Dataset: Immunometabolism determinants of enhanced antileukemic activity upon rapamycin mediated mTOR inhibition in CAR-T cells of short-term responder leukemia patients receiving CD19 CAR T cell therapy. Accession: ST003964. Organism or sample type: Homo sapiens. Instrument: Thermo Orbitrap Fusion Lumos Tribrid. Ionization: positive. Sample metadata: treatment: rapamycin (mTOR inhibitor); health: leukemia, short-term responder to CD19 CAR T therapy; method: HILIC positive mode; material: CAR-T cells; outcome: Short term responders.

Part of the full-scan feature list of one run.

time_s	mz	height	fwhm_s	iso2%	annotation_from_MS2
656	521.1683	4.2e6	4	-
656	759.2662	1.6e6	3	-
656	261.0880	2.5e8	6	4	C8H18N2O4S [M+Na]+
656	277.0619	5.7e6	6	-
657	499.1866	8.1e7	5	8	C16H36N4NaO8S2+
657	297.1592	5.6e7	5	-
657	737.2851	1.8e7	5	16
657	299.1550	2.4e6	5	-
657	618.2359	1.8e6	4	-
657	239.1064	9.7e8	5	5
657	477.2046	1.0e8	4	7	C16H37N4O8S2+
657	237.0909	4.1e6	5	52
657	715.3028	3.4e6	4	24
659	298.1626	5.5e6	5	5
659	131.1178	2.5e6	6	-
659	213.0904	3.2e6	7	-
659	263.0924	1.8e6	6	-
662	365.0728	1.8e6	6	-
663	268.9985	6.8e6	11	-
663	252.1013	2.2e6	7	5
663	104.9923	1.1e7	18	-
663	186.9954	9.2e6	14	-
670	118.1227	1.5e6	19	-	C6H16NO+
671	179.0353	1.7e6	35	41
673	144.9822	3.2e6	7	-
677	162.1125	5.2e6	5	-	C7H16NO3+
679	87.0917	2.2e6	7	-	C4H11N2+
679	132.0768	6.0e6	2	1	Creatine, C4H9N3O2 [M+H]+
680	132.0768	9.1e6	3	-	Creatine, C4H9N3O2 [M+H]+
681	242.1153	2.6e6	4	1	C8H21NO5P+
684	144.9822	3.0e6	8	-
687	195.0798	7.4e6	4	4
687	217.0618	4.0e6	4	4
687	239.0438	2.1e6	4	5
687	144.9822	3.1e6	7	-
695	90.0550	1.6e6	4	-	C3H8NO2+
697	347.0940	4.1e6	4	8	C10H23N2O7S2+
697	369.0758	2.0e6	4	7
699	140.0019	1.6e6	32	-
701	144.9822	3.0e6	13	-
702	255.1010	1.7e6	5	4
709	104.1070	1.7e6	2	-
710	515.2127	2.4e6	3	6	C16H41N2O12P2+
711	258.1103	8.2e7	4	1	C8H21NO6P+
711	280.0921	4.7e7	4	1
711	537.1947	4.8e6	3	5	C16H40N2NaO12P2+
711	448.1431	3.1e6	5	2
711	221.0187	1.9e6	4	-
711	296.0662	1.8e6	4	6	C8H20NO6P [M+K]+
711	84.0444	4.0e6	6	-	C4H6NO+
712	147.0765	2.9e7	6	1	C5H10N2O3 [M+H]+
712	130.0499	1.7e7	6	1
712	169.0584	3.3e6	8	-
714	191.0404	3.6e6	6	-
714	144.9823	2.6e6	6	-
716	203.0526	3.7e6	2	-
716	144.9822	2.9e6	2	-
718	255.1010	2.0e6	4	4
719	144.9822	2.7e6	4	-
720	177.0248	1.7e6	10	-
722	133.0608	5.7e6	7	1
722	216.0632	7.1e6	4	1
722	238.0453	4.8e6	4	1
722	260.0271	2.1e6	5	-
724	144.9822	2.7e6	4	-
730	144.9822	2.7e6	4	-
733	348.0703	8.4e6	8	2
734	370.0521	2.4e6	8	-	adenosine 5'-monophosphate, C10H14N5O7P [M+Na]+
739	200.9967	2.0e6	35	-
739	144.9822	2.7e6	2	-
741	199.0013	5.3e6	34	-
741	181.0286	3.1e6	31	-
741	140.0019	3.0e6	34	-
742	192.0244	1.8e6	3	-
744	148.0605	1.1e8	4	1
744	130.0499	2.0e7	4	1
744	84.0444	1.4e7	4	-	C4H6NO+
744	102.0549	4.6e6	4	-	C4H8NO2+
744	170.0424	2.9e6	5	-
745	308.0913	9.8e6	5	4
747	84.0445	3.1e6	5	-	C4H6NO+
749	98.9842	6.7e6	7	-
749	280.9643	6.2e6	13	-
749	416.8605	4.9e6	8	2
749	196.9611	2.3e6	7	-
750	144.9822	3.3e6	28	-
752	438.8423	1.9e6	13	-
754	134.0448	1.8e6	9	-	Aspartic acid, C4H7NO4 [M+H]+
755	302.9464	2.5e6	22	3
762	560.0786	2.8e6	4	5	C15H24N5O14P2+
769	175.1191	3.2e7	8	-
769	144.9822	2.4e6	4	-
770	130.0975	5.9e6	11	1	C5H12N3O+
771	147.1129	1.9e6	4	-
774	405.0094	1.6e6	4	4
775	144.9822	2.3e6	4	-
778	144.9822	2.3e6	9	-
786	140.0019	3.9e6	27	-
789	144.9822	2.1e6	5	-
793	144.9822	2.0e6	17	-
796	184.0734	9.8e6	29	-	C5H15NO4P+
798	140.0019	4.7e6	12	-
801	140.0020	4.9e6	4	-
809	144.9822	1.9e6	2	-
812	165.0509	5.5e6	28	-
813	155.9743	1.9e6	11	-
816	144.9822	1.9e6	7	-
821	155.9743	2.9e6	9	-
828	155.9743	3.5e6	7	-
833	144.9822	1.9e6	3	-
835	144.9822	1.8e6	3	-
841	140.0019	7.6e6	51	-
841	181.0286	7.0e6	120	-
841	155.9743	3.9e6	20	-
841	200.0230	2.3e6	109	-
841	158.0125	1.8e6	109	-
841	197.0009	3.0e6	87	-
851	144.9822	1.8e6	12	-
854	155.9743	3.4e6	5	-
856	165.0509	2.7e6	46	-
857	140.0020	6.7e6	11	-
860	155.9743	3.5e6	41	-
860	144.9822	1.7e6	3	-
883	140.0019	7.2e6	36	-
896	144.9822	2.1e6	31	-
898	186.2217	1.9e6	75	-	Tributylamine, C12H27N [M+H]+
904	98.0713	4.1e7	7	-	C4H8N3+
908	100.0631	2.8e6	14	-
908	85.0396	2.2e6	5	-
909	126.1024	2.2e6	6	-
909	123.0793	1.7e6	3	-
909	112.0869	1.8e6	8	-
910	124.0869	1.3e8	11	-	C6H10N3+
910	103.0866	2.1e6	8	-	C4H11N2O+
911	85.0760	6.6e6	12	-	C4H9N2+
912	81.0447	1.6e6	6	-	C4H5N2+
914	123.0793	3.4e6	6	-
914	85.0396	1.8e6	2	-
916	112.0869	2.0e6	8	-
918	85.0761	1.3e7	3	-	C4H9N2+
918	103.0865	3.1e6	5	-	C4H11N2O+
918	113.1073	1.8e6	4	10
918	119.0815	1.6e6	3	-	C4H11N2O2+
918	99.0916	1.6e6	2	10	C5H11N2+
919	87.0917	1.9e7	4	-	C4H11N2+
919	111.0917	1.0e7	4	3	C6H11N2+
919	123.0792	4.2e6	3	-
919	83.0604	4.0e6	4	4
919	99.0553	3.3e6	3	6
919	97.0760	3.1e6	5	9	C5H9N2+
919	371.1011	2.6e6	12	15
919	130.0975	2.4e6	4	-
919	85.0396	2.1e6	3	-
919	140.0818	2.0e6	5	-
919	130.1338	1.9e6	4	-
919	81.0447	1.8e6	3	-	C4H5N2+
919	113.0709	1.7e6	4	-
919	72.0807	1.6e6	5	-
919	89.0709	1.5e6	4	-	C3H9N2O+
919	85.0760	1.6e7	5	-	C4H9N2+
919	126.1025	7.6e6	5	-
919	128.1182	7.1e6	5	-	C6H14N3+
919	112.0869	6.6e6	5	-
919	101.0709	6.2e6	6	-	C4H9N2O+
919	153.1135	3.9e6	5	3	C7H13N4+
919	114.1026	3.2e6	4	4	C5H12N3+
919	155.1291	3.0e6	5	-	C7H15N4+
920	151.0978	2.3e6	5	6	C7H11N4+
921	110.0713	2.1e6	3	-	C5H8N3+
